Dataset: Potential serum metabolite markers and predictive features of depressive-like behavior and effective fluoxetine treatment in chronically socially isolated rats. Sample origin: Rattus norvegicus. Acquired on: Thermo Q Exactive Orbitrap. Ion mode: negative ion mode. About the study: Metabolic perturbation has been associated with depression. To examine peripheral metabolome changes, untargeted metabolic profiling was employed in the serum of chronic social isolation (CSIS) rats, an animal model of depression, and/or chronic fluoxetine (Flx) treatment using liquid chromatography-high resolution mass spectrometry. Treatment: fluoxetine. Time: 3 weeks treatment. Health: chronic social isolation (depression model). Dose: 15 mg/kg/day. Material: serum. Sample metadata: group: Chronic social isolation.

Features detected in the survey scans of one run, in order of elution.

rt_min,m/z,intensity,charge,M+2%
5.32,413.1043,3.4e4,-,-
5.32,539.2858,2.5e4,-,-
5.32,269.9473,1.8e4,-,-
5.32,297.1531,1.8e4,-,-
5.32,121.9453,1.5e4,-,-
5.32,133.0153,1.5e4,-,-
5.32,116.9221,1.0e4,-,-
5.38,86.0001,3.7e5,-,-
5.38,188.9504,5.9e4,-,-
5.38,165.0777,2.3e4,-,-
5.38,221.0306,2.2e4,-,-
5.38,101.9348,2.0e4,-,-
5.38,154.0157,1.4e4,-,-
5.38,183.0416,1.4e4,-,-
5.43,277.0022,4.8e5,1,4
5.43,431.1418,1.3e5,-,-
5.43,456.0717,1.1e5,-,-
5.43,521.0711,8.3e4,-,-
5.43,197.0462,5.5e4,-,-
5.43,357.0750,4.2e4,-,-
5.43,489.1836,3.5e4,-,-
5.43,182.0227,2.0e4,-,-
5.43,376.0998,1.9e4,-,-
5.43,123.0101,1.6e4,-,-
5.43,363.1299,1.4e4,-,-
5.43,254.0386,1.1e4,-,-
5.49,419.0943,5.3e5,1,-
5.49,472.0664,2.5e5,1,-
5.49,523.1080,1.1e5,-,-
5.49,367.0448,6.8e4,-,-
5.49,148.0415,5.7e4,-,-
5.49,359.0732,5.7e4,-,-
5.49,390.0975,5.2e4,-,-
5.49,279.0547,4.8e4,-,-
5.49,280.9502,4.4e4,-,-
5.49,279.0519,3.7e4,-,-
5.49,293.1101,3.5e4,-,-
5.49,391.0994,3.4e4,-,-
5.49,525.1054,3.4e4,-,-
5.49,341.0797,3.1e4,-,-
5.49,372.1047,3.1e4,-,-
5.49,430.1102,3.0e4,-,-
5.49,294.0649,2.9e4,-,-
5.49,373.0023,2.3e4,-,-
5.49,454.1135,2.3e4,-,-
5.49,357.0551,2.3e4,-,-
5.49,401.0835,2.3e4,-,-
5.49,213.0886,2.2e4,-,-
5.49,291.0982,1.8e4,-,-
5.49,164.8370,1.7e4,-,-
5.49,555.2387,1.7e4,-,-
5.49,423.1047,1.6e4,-,-
5.49,343.1395,1.6e4,-,-
5.49,173.0827,1.5e4,-,-
5.49,145.0418,1.4e4,-,-
5.49,145.9246,1.3e4,-,-
5.49,480.1259,1.3e4,-,-
5.49,407.1309,1.3e4,-,-
5.54,230.1148,4.9e5,1,-
5.54,331.0783,3.9e5,1,-
5.54,110.0261,3.3e5,1,5
5.54,111.0214,3.1e5,1,-
5.54,487.1315,3.0e5,1,-
5.54,363.1045,2.4e5,-,-
5.54,200.0571,2.2e5,-,-
5.54,375.1296,1.5e5,1,-
5.54,140.0365,1.4e5,-,-
5.54,152.0363,1.3e5,-,-
5.54,474.1840,1.0e5,-,-
5.54,244.0595,9.6e4,-,-
5.54,122.0260,9.5e4,-,-
5.54,406.9632,7.6e4,-,-
5.54,404.9664,6.9e4,-,-
5.54,160.8429,6.4e4,-,-
5.54,365.0659,5.7e4,-,-
5.54,162.8401,5.6e4,-,-
5.54,311.0496,4.8e4,-,-
5.54,361.0888,4.7e4,-,-
5.54,393.1152,4.3e4,-,-
5.54,187.1096,4.2e4,-,-
5.54,371.0055,4.1e4,-,-
5.54,60.7666,3.9e4,-,-
5.54,153.0316,3.3e4,-,-
5.54,124.0417,3.0e4,-,-
5.54,82.0303,2.8e4,-,-
5.54,373.1251,2.6e4,-,-
5.54,509.2172,2.4e4,-,-
5.54,72.2684,2.3e4,-,-
5.54,408.9606,2.2e4,-,-
5.54,69.7611,2.2e4,-,-
5.54,307.9692,2.2e4,-,-
5.54,141.8691,1.5e4,-,-
5.54,266.9236,1.5e4,-,-
5.60,513.1360,6.5e4,-,-
5.60,475.0663,5.7e4,-,-
5.60,123.9722,3.2e4,-,-
5.60,402.1153,2.9e4,-,-
5.60,206.0498,2.3e4,-,-
5.65,424.1032,4.9e5,1,-
5.65,484.0667,4.9e5,1,-
5.65,230.9972,4.6e5,1,5
5.65,160.0414,4.2e5,-,-
5.65,261.0073,2.3e5,-,-
5.65,536.2097,1.8e5,1,-
5.65,133.0154,1.2e5,-,-
5.65,246.9918,1.0e5,-,-
5.65,583.2553,9.4e4,1,-
5.65,244.0285,5.4e4,-,-
5.65,152.9986,4.7e4,-,-
5.65,758.3547,4.5e4,-,-
5.65,150.0240,3.9e4,-,-
5.65,79.9570,3.6e4,-,-
5.65,525.2707,3.2e4,-,-
5.65,99.9267,3.0e4,-,-
5.65,505.0772,2.9e4,-,-
5.65,159.0337,2.6e4,-,-
5.65,135.8959,1.9e4,-,-
5.65,471.1187,1.7e4,-,-
5.65,120.9978,1.6e4,-,-
5.65,165.9068,1.1e4,-,-
5.71,269.0667,2.2e5,1,-
5.71,173.0100,1.9e5,-,-
5.71,188.9871,1.9e5,-,-
5.71,554.3156,1.5e5,1,-
5.71,158.0468,1.0e5,-,-
5.71,135.9721,7.7e4,-,-
5.71,570.1942,6.8e4,-,-
5.71,481.0020,4.9e4,-,-
5.71,89.0340,4.0e4,-,-
5.71,293.0338,2.8e4,-,-
5.71,324.9749,2.8e4,-,-
5.71,181.0339,2.5e4,-,-
5.71,111.0101,1.9e4,-,-
5.76,231.0989,3.4e5,1,-
5.76,308.1173,2.3e5,1,-
5.76,473.1809,2.0e5,-,-
5.76,507.1652,1.7e5,1,-
5.76,533.1444,1.0e5,-,-
5.76,567.1291,9.5e4,-,-
5.76,236.9715,5.6e4,-,-
5.76,807.4320,4.5e4,-,-
5.76,145.0516,3.9e4,-,-
5.76,200.9982,3.3e4,-,-
5.76,218.0357,3.3e4,-,-
5.76,412.1392,2.9e4,-,-
5.76,294.0944,2.5e4,-,-
5.76,318.0654,2.1e4,-,-
5.76,517.1930,2.0e4,-,-
5.76,99.0461,1.1e4,-,-
5.76,189.0888,1.1e4,-,-
5.82,232.9764,4.9e5,-,-
5.82,173.0575,3.8e5,1,6
5.82,619.2722,2.8e5,1,4
5.82,336.1517,2.0e5,-,-
5.82,282.1346,2.0e5,1,-
5.82,653.2566,1.5e5,1,-
5.82,206.0827,1.4e5,-,-
5.82,235.0687,1.0e5,-,-
5.82,208.0620,9.8e4,-,-
5.82,502.1566,9.6e4,1,-
5.82,362.1012,8.3e4,-,-
5.82,157.0376,8.2e4,-,-
5.82,432.1507,7.9e4,1,-
5.82,189.0412,7.1e4,-,-
5.82,155.0473,6.6e4,-,-
5.82,144.0829,5.6e4,-,-
5.82,153.0204,4.8e4,-,-
5.82,109.0308,4.7e4,-,-
5.82,217.0528,4.5e4,-,-
5.82,626.2889,3.5e4,-,-
5.82,276.0181,3.3e4,-,-
5.82,629.2992,3.0e4,-,-
5.82,364.0981,2.8e4,-,-
5.82,663.2841,2.7e4,-,-
5.82,841.4161,2.7e4,-,-
5.82,164.0727,2.5e4,-,-
5.82,311.0771,2.2e4,-,-
5.82,364.0166,1.8e4,-,-
5.82,450.1071,1.8e4,-,-
5.82,769.5039,1.8e4,-,-
5.82,263.0229,1.7e4,-,-
5.82,140.0112,1.6e4,-,-
5.82,291.1583,1.6e4,-,-
5.82,641.2535,1.4e4,-,-
5.82,156.0062,1.2e4,-,-
5.82,119.0514,1.2e4,-,-
5.82,188.0461,8.5e3,-,-
5.88,389.1201,2.7e5,1,5
5.88,186.0930,6.6e4,-,-
5.88,444.3326,6.1e4,-,-
5.88,399.1474,3.1e4,-,-
5.88,204.0705,1.9e4,-,-
5.88,411.1022,1.8e4,-,-
5.88,216.1099,1.5e4,-,-
5.88,216.0565,1.5e4,-,-
5.88,188.0935,1.2e4,-,-
5.93,219.0321,1.3e5,1,-
5.93,292.0860,3.9e4,-,-
5.93,105.0243,2.5e4,-,-
5.99,203.0376,2.9e5,-,-
